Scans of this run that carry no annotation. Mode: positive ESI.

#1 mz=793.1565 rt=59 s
MZ <- c(172.132, 154.122, 173.135, 137.094, 155.125)
y <- c(100, 19, 11, 4, 3)

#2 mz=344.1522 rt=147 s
MZ <- c(270.079, 224.074, 181.054, 180.047, 152.051, 271.081, 147.066, 139.019, 272.076, 163.019, 146.058, 226.071, 149.084, 153.058, 129.101, 110.069, 225.075, 182.064)
y <- c(100, 27, 22, 15, 14, 12, 10, 6, 6, 5, 4, 4, 4, 3, 3, 3, 3, 3)

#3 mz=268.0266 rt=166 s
MZ <- c(180.011, 152.015, 268.026, 250.016, 178.030, 149.004, 84.080, 181.012, 204.009, 176.017, 120.081, 164.107, 252.014, 254.097, 211.033, 140.028, 182.004, 161.021)
y <- c(100, 62, 41, 39, 18, 9, 8, 7, 7, 6, 6, 5, 4, 4, 4, 4, 3, 3)

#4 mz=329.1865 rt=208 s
MZ <- c(89.060, 133.084, 166.121, 177.109, 144.073, 213.035, 150.055, 138.125, 70.065, 180.106, 162.087, 265.086, 313.166, 294.132)
y <- c(100, 54, 36, 24, 17, 16, 15, 15, 14, 14, 14, 14, 14, 13)

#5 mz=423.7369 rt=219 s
MZ <- c(180.103, 302.020, 89.058, 393.208, 391.191, 303.140, 133.087, 419.225, 362.095, 99.043, 277.101, 331.175, 301.120, 111.046, 130.083, 401.190, 375.204, 349.186)
y <- c(100, 93, 89, 89, 69, 58, 55, 54, 53, 52, 52, 51, 49, 48, 48, 46, 45, 43)

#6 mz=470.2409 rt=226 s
MZ <- c(470.240, 391.196, 120.080, 467.235, 347.170, 349.182, 467.739, 180.100, 99.043, 468.233, 110.069, 86.093, 136.073, 435.222, 148.079, 277.100, 177.110, 436.227)
y <- c(100, 4, 4, 3, 3, 3, 3, 3, 2, 2, 2, 2, 2, 2, 2, 2, 2, 2)

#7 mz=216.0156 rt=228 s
MZ <- c(166.019, 165.011, 216.016, 137.016, 167.021, 168.015, 138.023)
y <- c(100, 51, 20, 18, 6, 3, 3)

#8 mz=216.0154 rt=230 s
MZ <- c(166.018, 165.011, 216.014, 137.015, 167.020, 93.045)
y <- c(100, 63, 37, 21, 8, 2)

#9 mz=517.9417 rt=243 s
MZ <- c(517.939, 515.936, 481.260, 437.235, 516.272, 393.211, 349.182, 133.086, 261.131, 233.068, 305.155, 277.093, 89.060, 177.112, 217.103, 482.265, 180.100, 272.119)
y <- c(100, 36, 22, 21, 18, 16, 14, 11, 7, 7, 6, 6, 6, 6, 5, 5, 5, 5)

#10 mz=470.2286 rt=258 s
MZ <- c(345.143, 180.102, 346.147, 303.169, 347.105, 124.074, 317.147, 181.102, 166.051, 347.149, 343.166, 327.140)
y <- c(100, 26, 23, 5, 4, 4, 3, 3, 3, 2, 2, 2)

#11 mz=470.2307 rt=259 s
MZ <- c(345.143, 180.100, 346.148, 347.158, 287.138, 303.169, 343.167, 329.148, 468.313, 468.360, 330.136, 126.091, 468.242, 412.221, 124.075, 269.127, 154.120, 166.083)
y <- c(100, 34, 33, 16, 14, 10, 9, 8, 8, 6, 6, 5, 5, 5, 5, 5, 5, 4)

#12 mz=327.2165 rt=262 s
MZ <- c(123.025, 188.070, 216.064, 124.027, 189.076, 125.020, 283.041, 217.069, 107.087)
y <- c(100, 67, 44, 13, 10, 10, 6, 5, 5)

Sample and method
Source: Homo sapiens
MS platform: maXis
Preparation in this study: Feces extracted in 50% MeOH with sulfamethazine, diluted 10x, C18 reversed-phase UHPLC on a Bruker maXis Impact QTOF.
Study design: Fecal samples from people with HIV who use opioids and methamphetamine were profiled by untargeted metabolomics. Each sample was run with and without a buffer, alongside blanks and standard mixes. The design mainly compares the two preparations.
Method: C18 RP-UHPLC, Bruker maXis Impact
Treatment: no buffer
Material: feces
Extract: 50% methanol
Clinical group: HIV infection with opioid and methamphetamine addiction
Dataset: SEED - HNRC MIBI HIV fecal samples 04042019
